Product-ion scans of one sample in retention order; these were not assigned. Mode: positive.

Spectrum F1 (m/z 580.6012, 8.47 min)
<580.6007, 999>
<562.5872, 291>
<268.2995, 281>
<312.3247, 113>
<286.3079, 51>
<578.7416, 22>
<240.2703, 13>
<563.5690, 9>
<560.8148, 9>

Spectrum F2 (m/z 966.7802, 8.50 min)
<966.7756, 999>
<282.2773, 903>
<587.5360, 415>
<308.2935, 359>
<561.5167, 208>
<700.5254, 98>
<726.5369, 40>
<305.2795, 37>
<702.5291, 34>
<589.5393, 29>
<310.3080, 28>
<280.2540, 27>
<279.2632, 18>

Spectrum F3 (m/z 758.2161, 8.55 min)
<758.2195, 999>
<281.0523, 185>
<503.1064, 136>
<341.0161, 103>
<415.0395, 75>
<429.0870, 67>
<221.0831, 45>
<355.0705, 43>
<339.2867, 25>
<184.0737, 23>
<326.9673, 22>
<207.0316, 22>
<147.0646, 18>
<267.0008, 17>
<420.3286, 15>
<295.1007, 13>
<392.2924, 12>
<741.1740, 8>
<324.9949, 8>
<367.3144, 8>
<489.0526, 8>
<755.7957, 7>
<617.5654, 6>

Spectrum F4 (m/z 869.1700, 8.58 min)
<184.0725, 999>
<845.6825, 995>
<866.6571, 994>
<867.6641, 924>
<844.6729, 836>
<869.1715, 580>
<809.5901, 241>
<833.6063, 137>
<808.5880, 129>
<685.6093, 113>
<684.6009, 98>
<810.5960, 94>
<807.5757, 83>
<683.5880, 72>
<709.5963, 71>
<146.9818, 64>
<710.6108, 58>
<504.3359, 57>
<685.5854, 51>
<834.6077, 45>
<185.0762, 41>
<807.6038, 39>
<124.9985, 32>
<846.7137, 30>
<686.6048, 29>
<684.5706, 25>
<663.6209, 24>

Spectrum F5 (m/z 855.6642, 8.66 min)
<844.6740, 999>
<855.6655, 616>
<714.6454, 202>
<845.6763, 182>
<184.0735, 180>
<807.5846, 148>
<683.5945, 101>
<661.6082, 28>
<504.3435, 21>

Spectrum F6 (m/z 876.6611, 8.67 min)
<876.6586, 999>
<691.6436, 529>
<818.6585, 121>
<690.6437, 83>
<689.6398, 50>
<504.3458, 46>
<687.6285, 24>
<184.0737, 21>
<588.4371, 19>
<562.4162, 16>
<789.6191, 14>
<859.7386, 14>
<693.4855, 12>

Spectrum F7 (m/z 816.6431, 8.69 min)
<675.6261, 999>
<816.6542, 917>
<184.0738, 204>
<185.0768, 21>

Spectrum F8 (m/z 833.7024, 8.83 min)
<692.6517, 999>
<690.6465, 203>
<691.6509, 186>
<184.0733, 86>

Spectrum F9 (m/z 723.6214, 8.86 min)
<723.6227, 999>
<706.4988, 326>
<663.4460, 191>
<59.0637, 98>
<705.6922, 96>
<608.5596, 70>
<607.3810, 53>
<706.6427, 48>
<625.4816, 45>
<495.2573, 37>
<625.5226, 36>
<604.5214, 20>
<580.3513, 19>
<452.3833, 17>
<575.5145, 14>
<552.4781, 14>
<550.4894, 14>
<552.5129, 9>
<551.3325, 9>
<495.2824, 9>

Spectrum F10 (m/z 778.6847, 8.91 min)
<743.6188, 999>
<575.4988, 621>
<663.6132, 424>
<473.3227, 231>
<637.5481, 198>
<88.1128, 176>
<549.4861, 160>
<221.0468, 158>
<725.5910, 143>
<761.6210, 142>
<387.2858, 132>
<605.5437, 128>
<389.3049, 126>
<390.2724, 85>
<713.5640, 85>
<237.0445, 81>
<551.4939, 48>
<663.6569, 45>
<392.2909, 45>
<661.6109, 38>
<605.5656, 36>
<547.4814, 34>
<760.6526, 32>
<731.5801, 32>
<593.5646, 29>
<577.5290, 28>
<392.2782, 25>
<193.0164, 25>
<184.0744, 24>
<725.6257, 24>
<386.2744, 23>
<521.4442, 20>

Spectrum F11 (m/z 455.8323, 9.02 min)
<321.2095, 999>
<455.8304, 416>
<407.3223, 131>
<162.9583, 21>

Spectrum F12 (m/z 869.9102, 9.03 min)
<184.0730, 999>
<866.6555, 984>
<844.6751, 732>
<851.7407, 139>
<807.5730, 128>
<835.6182, 101>
<867.6763, 95>
<683.5905, 91>
<686.6093, 77>
<810.6071, 69>
<845.6636, 62>
<835.5834, 61>
<843.7361, 60>
<689.6261, 56>
<867.6362, 55>
<185.0766, 52>
<504.3481, 49>
<865.7105, 47>
<711.6276, 47>
<847.6954, 46>
<866.8612, 42>
<866.9614, 42>
<810.5825, 41>
<808.5797, 41>

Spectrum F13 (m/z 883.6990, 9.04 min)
<872.7058, 999>
<873.7090, 265>
<883.6922, 170>
<835.6136, 140>
<184.0728, 124>
<711.6173, 92>
<689.6420, 28>
<836.6213, 26>
<504.3432, 22>

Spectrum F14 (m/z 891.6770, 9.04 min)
<891.6776, 999>
<504.3440, 108>
<590.4525, 97>
<856.7397, 63>
<872.7072, 53>
<707.4928, 41>
<689.6374, 37>
<576.5093, 29>
<873.7106, 25>
<591.4484, 24>
<874.7429, 23>
<851.5824, 19>
<575.4976, 17>
<707.9943, 16>
<824.5479, 16>
<602.5145, 12>
<505.3434, 11>
<601.5132, 11>
<574.4849, 10>
<184.0737, 10>
<666.2842, 10>
<445.2682, 9>
<750.5453, 8>
<852.5996, 7>
<888.8398, 7>
<600.4915, 7>
<889.3335, 7>
<547.3632, 6>
<593.5089, 6>
<618.5264, 5>
<689.6853, 5>

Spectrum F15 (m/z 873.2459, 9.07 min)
<184.0731, 999>
<125.0003, 54>
<869.9160, 45>
<185.0756, 33>
<86.0980, 23>
<608.4616, 22>

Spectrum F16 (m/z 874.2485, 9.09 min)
<184.0732, 999>
<185.0759, 220>
<125.0002, 50>
<870.9132, 45>
<689.6403, 44>
<186.0777, 35>
<871.9210, 34>

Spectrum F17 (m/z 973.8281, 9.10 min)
<872.7050, 999>
<973.8187, 114>
<873.7082, 86>
<184.0723, 70>
<874.7116, 34>

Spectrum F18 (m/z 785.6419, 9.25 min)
<785.6468, 999>
<184.0730, 269>
<590.4564, 83>
<767.6477, 58>
<687.6342, 56>
<591.4582, 53>
<767.6770, 27>
<321.2119, 26>
<337.2456, 23>
<605.6006, 21>
<265.2700, 21>
<504.3529, 20>
<698.5910, 20>
<264.2672, 18>
<504.3325, 17>
<505.3477, 17>
<725.4766, 17>
<783.1619, 16>
<591.4884, 16>
<322.2119, 15>
<124.9995, 14>
<185.0805, 13>
<529.4063, 13>
<592.4776, 13>
<687.6046, 12>
<575.4968, 12>
<601.4967, 9>
<592.4385, 9>
<337.2639, 8>
<407.3310, 7>
<395.3566, 7>
<394.3413, 7>
<697.5655, 7>
<696.5630, 7>
<390.2933, 7>
<605.6317, 7>

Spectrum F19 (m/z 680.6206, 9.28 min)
<680.6185, 999>
<663.4520, 360>
<607.3881, 112>
<551.3254, 88>
<495.2646, 82>
<662.6088, 39>
<561.5203, 23>
<439.2052, 16>
<645.6201, 11>
<339.2797, 9>
<662.6609, 9>
<645.5969, 8>
<678.4529, 8>
<395.3559, 8>
<327.0766, 7>

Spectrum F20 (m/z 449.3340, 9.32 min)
<449.3400, 999>
<59.0639, 549>
<431.2591, 70>
<321.2102, 49>
<350.3448, 17>
<307.2039, 17>
<431.1961, 15>
<201.1583, 14>

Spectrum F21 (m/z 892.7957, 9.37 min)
<575.5014, 999>
<603.5316, 628>
<857.7551, 611>
<892.7875, 605>
<601.5166, 458>
<577.5166, 373>
<875.7621, 227>
<833.6005, 73>
<593.5098, 53>
<619.5245, 52>
<839.7491, 43>
<709.6065, 42>
<504.3412, 26>
<591.4601, 22>
<573.4844, 21>

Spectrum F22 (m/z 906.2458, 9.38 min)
<906.2553, 999>
<429.0880, 146>
<355.0722, 142>
<575.4955, 69>
<341.0158, 54>
<281.0519, 43>
<607.4865, 35>
<603.5297, 33>
<221.0836, 31>
<871.7720, 31>
<635.5212, 31>
<577.5048, 30>
<504.3410, 25>
<847.6006, 22>
<872.7106, 20>
<870.7765, 19>
<894.6846, 18>
<415.0364, 17>
<889.2272, 17>
<889.7523, 14>
<606.5381, 14>
<59.0630, 14>
<847.6588, 13>
<577.5352, 13>
<184.0740, 13>
<615.5326, 13>
<147.0648, 13>
<894.7147, 12>
<503.1108, 12>
<889.6978, 12>
<871.7277, 12>
<601.5267, 12>
<888.6824, 11>
<848.6990, 11>
<723.6437, 11>
<505.3347, 11>

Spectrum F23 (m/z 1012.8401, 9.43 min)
<1012.8440, 999>
<994.8535, 722>
<551.5002, 171>
<313.2740, 134>
<427.3044, 114>
<401.2905, 69>
<612.5911, 68>
<594.5749, 60>
<576.5600, 52>
<577.5126, 42>
<575.5616, 36>
<872.7015, 34>
<339.2898, 33>
<593.5745, 33>
<429.3175, 23>
<239.2384, 23>
<993.8527, 23>
<549.4910, 22>
<995.8631, 22>
<409.2956, 21>
<265.2693, 19>
<640.6164, 19>
<264.2658, 19>
<595.5091, 18>
<622.5997, 18>
<977.8315, 17>
<569.5225, 17>
<977.8070, 14>

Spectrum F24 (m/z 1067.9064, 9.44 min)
<1050.8760, 999>
<366.3719, 709>
<587.5399, 430>
<1032.8712, 209>
<394.4056, 138>
<1058.8544, 137>
<894.6838, 127>
<1049.9153, 99>
<784.6178, 82>
<1049.8719, 80>
<559.5082, 78>
<872.7094, 65>
<364.3562, 55>
<894.6469, 46>
<739.6408, 41>
<392.3903, 41>
<1064.4478, 40>
<711.6063, 39>
<590.5969, 37>

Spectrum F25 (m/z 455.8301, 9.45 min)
<321.2097, 999>
<455.8317, 399>
<407.3193, 166>
<407.3397, 60>
<124.9995, 40>
<339.2127, 33>
<245.2257, 28>
<414.2973, 24>

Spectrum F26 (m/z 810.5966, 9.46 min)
<810.5930, 999>
<792.6677, 242>
<630.6147, 127>
<751.5161, 84>
<264.2685, 67>
<627.5342, 44>
<184.0735, 40>
<612.6069, 36>
<648.6235, 29>
<625.5146, 25>
<551.5052, 18>
<579.5247, 16>
<614.6218, 10>
<807.9841, 10>
<578.5198, 10>
<808.0833, 9>
<550.4914, 9>
<712.6532, 8>
<605.5474, 8>
<793.6820, 7>
<282.2763, 7>
<712.6295, 7>
<577.5200, 7>
<627.5615, 6>
<262.2487, 6>
<600.6078, 6>
<690.6384, 6>
<603.5324, 5>
<632.6417, 5>
<88.1132, 5>
<648.6436, 5>

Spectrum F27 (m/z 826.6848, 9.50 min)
<826.6849, 999>
<766.5011, 131>
<808.6663, 105>
<561.4801, 99>
<573.4858, 87>
<646.6030, 68>
<601.5213, 64>
<264.2698, 53>
<767.5557, 50>
<809.6783, 50>
<569.4574, 49>
<628.6060, 49>
<529.4260, 42>
<555.4306, 41>
<527.4244, 40>
<184.0744, 35>
<711.6299, 32>
<531.4473, 31>
<791.6473, 30>
<191.1748, 29>
<567.4388, 25>
<685.6086, 24>
<646.6420, 23>
<521.4672, 23>
<339.3011, 22>
<809.6005, 22>
<808.6855, 22>
<808.7368, 22>
<219.1745, 21>
<575.5362, 20>
<544.3126, 19>
<809.6351, 19>
<808.6419, 19>
<575.4870, 18>
<571.4720, 18>
<541.4335, 18>

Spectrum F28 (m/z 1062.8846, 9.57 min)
<1044.8778, 999>
<1062.8801, 667>
<602.5812, 112>
<620.5961, 72>
<600.5701, 52>
<618.5803, 50>
<264.2682, 28>

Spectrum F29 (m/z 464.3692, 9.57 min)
<447.1129, 999>
<74.1006, 350>
<429.0865, 172>
<431.0842, 86>
<81.0856, 75>

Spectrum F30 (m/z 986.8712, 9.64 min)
<986.8621, 999>
<899.7316, 426>
<898.6968, 65>
<88.1140, 61>
<887.7311, 52>
<969.6346, 50>
<886.7258, 48>
<885.7593, 46>
<184.0730, 43>
<887.7128, 19>
<898.7269, 17>
<873.7089, 17>
<968.7828, 16>
<951.7082, 16>
<896.7146, 15>
<926.6623, 12>
<896.8224, 12>
<822.6863, 11>
<591.4645, 9>
<590.4592, 9>

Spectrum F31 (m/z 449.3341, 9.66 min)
<449.3372, 999>
<59.0640, 527>
<285.2224, 29>
<133.0986, 13>
<431.2808, 12>

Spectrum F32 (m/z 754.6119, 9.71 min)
<754.6116, 999>
<574.5540, 184>
<264.2654, 160>
<574.5839, 65>
<576.5643, 64>
<571.4698, 61>
<481.4250, 51>
<495.4413, 48>
<592.5693, 48>
<537.4836, 41>
<509.4489, 40>
<523.4694, 29>
<562.5746, 28>
<695.4467, 25>
<252.2614, 25>
<264.2906, 24>
<613.5477, 19>
<480.4162, 17>
<328.3167, 14>
<252.2712, 14>
<656.5708, 10>
<571.4606, 9>
<571.5349, 9>
<135.1120, 9>
<737.5273, 5>
<736.5618, 5>
<711.5273, 5>
<695.4863, 5>

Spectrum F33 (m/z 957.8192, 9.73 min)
<957.8192, 999>
<870.6911, 706>
<899.7272, 229>
<370.3588, 88>
<369.3509, 85>
<856.6917, 55>
<874.6855, 53>
<897.6296, 44>
<184.0759, 40>
<858.6831, 31>
<545.5094, 25>
<899.6815, 24>
<59.0648, 19>
<899.6666, 16>
<886.7076, 16>

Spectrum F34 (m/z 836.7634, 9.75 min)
<836.7574, 999>
<577.5162, 704>
<88.1138, 239>
<549.4854, 116>
<777.5989, 40>
<653.6038, 31>
<563.4691, 20>
<819.7177, 17>
<537.4514, 16>

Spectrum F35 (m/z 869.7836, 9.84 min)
<852.7108, 999>
<576.5032, 714>
<574.4878, 644>
<572.4728, 607>
<598.4880, 556>
<596.4727, 469>
<575.5002, 414>
<573.4851, 341>
<571.4691, 326>
<570.4572, 277>
<597.4854, 250>
<602.5172, 247>
<595.4673, 235>
<548.4731, 190>
<600.5016, 173>
<547.4691, 157>
<569.4527, 155>
<834.6951, 148>
<601.5145, 113>
<599.4979, 72>
<604.5352, 54>
<337.2732, 53>
<259.2055, 50>
<866.9637, 50>
<261.2201, 45>
<311.2563, 43>
<313.2717, 36>
<241.1953, 31>
<339.2880, 29>
<550.4893, 29>
<338.2787, 29>
<161.1324, 24>
<260.2086, 23>
<263.2379, 23>

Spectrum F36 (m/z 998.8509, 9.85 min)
<998.8536, 999>
<537.5191, 452>
<313.2735, 270>
<555.5305, 217>
<563.5320, 100>
<427.3008, 64>
<535.5081, 51>
<581.5463, 29>
<553.5192, 23>
<897.7141, 19>
<409.2901, 19>
<391.2793, 18>
<401.2858, 17>
<285.2424, 17>
<739.5768, 16>
<265.2534, 15>
<713.5602, 13>
<949.7674, 13>
<739.5558, 11>
<373.2691, 11>
<239.2365, 11>
<429.3135, 11>
<311.2590, 9>

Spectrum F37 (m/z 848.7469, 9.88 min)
<848.7474, 999>
<576.4961, 275>
<575.4916, 198>
<577.4974, 181>
<550.4802, 119>
<549.4784, 106>
<831.7191, 77>
<551.4809, 76>
<574.4893, 74>
<548.4705, 53>
<761.5827, 45>
<547.4674, 26>
<573.4825, 24>
<603.5204, 14>
<602.5085, 12>
<813.7124, 12>
<184.0731, 11>
<846.0309, 9>
<663.6101, 9>
<604.5272, 8>
<605.5284, 8>
<601.5109, 7>
<579.5088, 7>
<545.4554, 6>

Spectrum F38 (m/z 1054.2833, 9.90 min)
<1054.2859, 999>
<355.0680, 131>
<429.0846, 52>
<281.0506, 44>
<503.1128, 38>
<1035.9097, 36>
<221.0842, 32>
<341.0139, 29>
<652.6490, 26>
<295.0981, 24>
<626.6399, 24>
<608.6115, 21>
<1037.2618, 20>
<627.6077, 19>
<635.6486, 17>
<577.1185, 17>
<415.0386, 16>
<625.6335, 16>
<953.7847, 14>
<653.6663, 14>
<634.6359, 13>
<369.1196, 9>
<609.6241, 9>
<608.6408, 9>
<147.0647, 8>
<429.1111, 8>
<607.6139, 8>
<1050.9203, 7>
<1036.9268, 7>
<651.6151, 7>
<267.0146, 6>
<651.6427, 6>
<636.6254, 6>
<1037.2949, 6>
<952.7999, 5>
<266.9909, 5>

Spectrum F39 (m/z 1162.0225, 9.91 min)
<1162.0233, 999>
<1056.9099, 604>
<1074.9225, 227>
<630.6086, 67>
<1144.9637, 27>
<1126.9319, 27>
<1044.9196, 25>
<264.2680, 17>
<632.6254, 16>
<648.6200, 16>
<612.6139, 15>
<427.2999, 13>

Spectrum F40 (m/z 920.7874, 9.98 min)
<601.5153, 999>
<599.4979, 547>
<903.7358, 470>
<623.4985, 468>
<621.4832, 324>
<575.4990, 195>
<337.2720, 113>
<573.4861, 72>
<339.2888, 62>
<625.5181, 60>
<285.2213, 53>
<267.2100, 43>
<649.5152, 42>
<885.7253, 39>
<597.4819, 36>
<647.4993, 34>
<619.5283, 33>
<201.1641, 32>
<287.2367, 32>
<269.2245, 29>
<917.8163, 28>
<263.2360, 21>

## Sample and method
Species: Mus musculus
Material: sciatic nerve
Enos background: +/+
Genotype: db/m
Health: control
Data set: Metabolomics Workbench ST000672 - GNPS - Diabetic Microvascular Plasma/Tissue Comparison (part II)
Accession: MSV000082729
